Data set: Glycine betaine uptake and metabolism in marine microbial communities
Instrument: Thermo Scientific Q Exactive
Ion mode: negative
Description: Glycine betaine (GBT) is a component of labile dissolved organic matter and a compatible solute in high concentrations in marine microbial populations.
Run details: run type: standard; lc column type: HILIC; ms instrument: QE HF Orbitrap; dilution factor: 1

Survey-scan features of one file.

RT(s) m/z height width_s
509 82.0399 3.3e5 9
509 61.0270 3.0e5 29
509 122.0350 2.3e5 9
509 159.0667 2.1e5 11
509 138.0663 1.6e5 14
509 125.0346 1.3e5 7
510 91.0290 5.6e5 12
510 92.0242 3.8e5 9
510 105.9348 3.6e5 4
510 105.0447 3.3e5 30
510 157.0511 2.6e5 15
510 186.0779 2.3e5 11
510 144.0558 1.4e5 9
511 118.0400 3.7e5 8
511 171.0668 2.6e5 6
511 210.0592 1.5e5 36
511 198.0781 1.3e5 9
512 60.9570 2.9e5 14
512 107.0433 2.5e5 13
512 222.9147 1.8e5 17
513 246.9300 2.6e5 29
513 150.0665 1.9e5 11
513 61.0059 1.5e5 12
513 228.9319 1.2e5 10
513 139.0156 1.2e5 16
514 145.0511 6.2e5 9
514 114.9352 4.3e5 27
514 140.9647 3.2e5 30
515 117.9276 2.0e5 24
515 164.0346 1.7e5 53
515 72.9919 1.3e5 21
516 60.9669 4.7e5 10
516 60.9792 2.4e5 37
516 75.9934 2.0e5 15
516 172.9761 1.4e5 20
516 143.0705 9.9e4 15
517 180.9575 3.6e5 24
517 194.9054 1.8e5 12
517 280.9058 1.4e5 18
517 256.9114 1.0e5 8
517 331.0004 9.2e4 6
518 132.9834 2.2e5 25
518 87.0076 1.5e5 23
518 114.0186 1.4e5 31
518 180.9888 1.2e5 13
518 237.8712 9.9e4 6
519 148.9611 1.9e5 21
519 122.9666 1.8e5 25
519 101.0233 1.7e5 38
519 238.9487 1.5e5 15
519 96.0080 1.1e5 4
520 116.9334 2.0e5 6
520 213.0729 1.5e5 38
520 102.0549 1.5e5 23
520 129.0911 1.3e5 50
521 88.0029 1.4e5 13
522 187.0971 2.3e5 50
523 61.0169 5.6e5 4
523 156.9423 2.5e5 27
523 125.8989 2.2e5 21
523 227.2016 1.2e5 17
523 150.0413 3.5e5 11
523 81.0446 3.3e5 7
523 61.0359 2.3e5 39
523 124.0506 1.9e5 29
524 123.0554 3.9e5 13
524 134.0351 3.4e5 8
524 148.0508 3.4e5 24
524 173.0821 1.3e5 20
525 92.0243 3.8e5 6
525 150.0665 3.1e5 8
525 159.0667 2.6e5 6
525 348.8701 2.1e5 12
525 175.0619 2.0e5 4
525 162.0667 1.9e5 6
526 171.0669 3.9e5 8
526 60.9474 2.7e5 62
526 226.0543 1.5e5 31
526 127.8963 8.8e4 7
527 131.0354 5.7e5 9
527 123.9010 5.2e5 21
527 120.0557 5.0e5 6
528 61.0022 5.5e5 5
528 76.9688 1.4e5 22
530 114.9352 3.4e5 37
530 346.8722 2.5e5 11
530 198.9237 1.5e5 9
530 214.0805 1.4e5 58
531 171.8308 5.1e5 19
531 60.9671 4.0e5 6
532 68.0130 1.4e5 8
533 61.0270 3.6e5 13
533 173.8282 1.8e5 23
533 119.9459 1.4e5 5
534 61.0047 2.8e5 16
534 293.1762 1.4e5 21
535 228.0160 1.9e5 44
535 153.8678 1.7e5 10
536 60.9787 2.2e5 18
537 131.0353 3.2e5 7
537 147.0668 1.2e5 27
537 162.0666 1.1e5 20
538 168.8355 2.5e5 21
538 138.0187 1.4e5 19
538 168.9159 1.1e5 31
539 135.8938 4.9e5 40
539 151.0253 4.2e5 16
539 132.8992 3.1e5 22
539 133.0510 2.9e5 9
539 118.0400 2.7e5 14
539 61.0266 2.3e5 7
539 93.0083 1.2e5 9
539 96.0080 1.1e5 18
540 61.0169 4.9e5 11
541 164.8388 2.5e5 6
541 162.8417 2.1e5 15
541 76.9902 1.4e5 7
542 129.8919 6.5e5 7
542 170.8326 3.1e5 30
542 137.8909 2.0e5 33
542 61.0101 1.2e5 6
542 164.0345 1.1e5 25
543 177.8594 3.1e5 24
543 61.0272 2.9e5 18
543 172.8298 2.0e5 10
543 257.9393 1.4e5 12
543 74.9607 1.3e5 34
544 178.8583 2.2e5 54
544 201.1129 1.5e5 10
544 182.8562 1.2e5 30
545 152.8712 7.2e4 11
546 130.0401 3.8e5 6
546 157.0512 3.7e5 10
546 131.0353 3.6e5 8
546 180.8590 3.3e5 54
546 174.8603 2.3e5 48
546 159.0667 2.0e5 18
546 156.9111 1.8e5 25
546 198.0781 1.8e5 28
546 189.0775 1.6e5 15
546 144.0559 1.3e5 11
546 90.0086 1.2e5 11
546 186.8502 1.0e5 13
547 94.9559 1.3e5 19
547 268.8012 1.2e5 24
547 143.0705 9.2e4 7
547 102.0550 6.5e4 9
548 346.8915 1.2e5 5
548 107.0241 1.0e5 4
548 248.8036 9.5e4 9
549 61.0169 5.6e5 5
549 65.0134 3.5e5 5
549 60.9672 3.4e5 18
549 68.0130 2.0e5 20
549 122.0349 1.8e5 17
549 95.0240 1.4e5 8
549 110.0349 1.3e5 13
549 61.0091 1.2e5 11
549 246.8067 1.0e5 19
549 270.7980 8.8e4 10
549 177.0775 7.8e4 14
550 188.8793 1.5e5 13
550 264.7813 1.5e5 21
550 214.9449 9.6e4 14
550 206.8456 9.0e4 14
551 212.9478 2.4e5 14
551 224.8119 1.3e5 18
551 266.8037 1.0e5 13
551 180.8551 8.5e4 31
551 72.0079 7.3e4 9
552 152.8829 1.6e5 23
552 150.8858 1.3e5 28
552 250.9219 9.6e4 13
552 260.7871 8.8e4 21
553 204.8250 1.6e5 21
553 186.8822 1.1e5 13
553 162.9818 5.6e4 7
554 114.9193 1.4e5 25
554 111.9258 1.2e5 46
555 262.7842 1.7e5 23
555 122.0349 1.2e5 8
555 125.0346 1.2e5 7
555 190.8445 1.2e5 10
555 144.9909 1.0e5 46
555 170.9131 8.8e4 20
556 179.8597 1.6e5 35
556 280.9834 9.8e4 27
556 146.9332 9.7e4 23
556 113.0234 6.4e4 7
557 61.0100 6.9e4 19
558 152.9950 2.7e5 11
558 173.0815 1.7e5 18
558 182.8610 1.5e5 27
558 188.8474 1.4e5 18
558 270.7983 7.0e4 7
559 136.8799 7.0e4 12
559 171.1021 6.8e4 5
559 176.8582 1.8e5 43
559 184.0068 1.4e5 19
559 202.8280 1.1e5 17
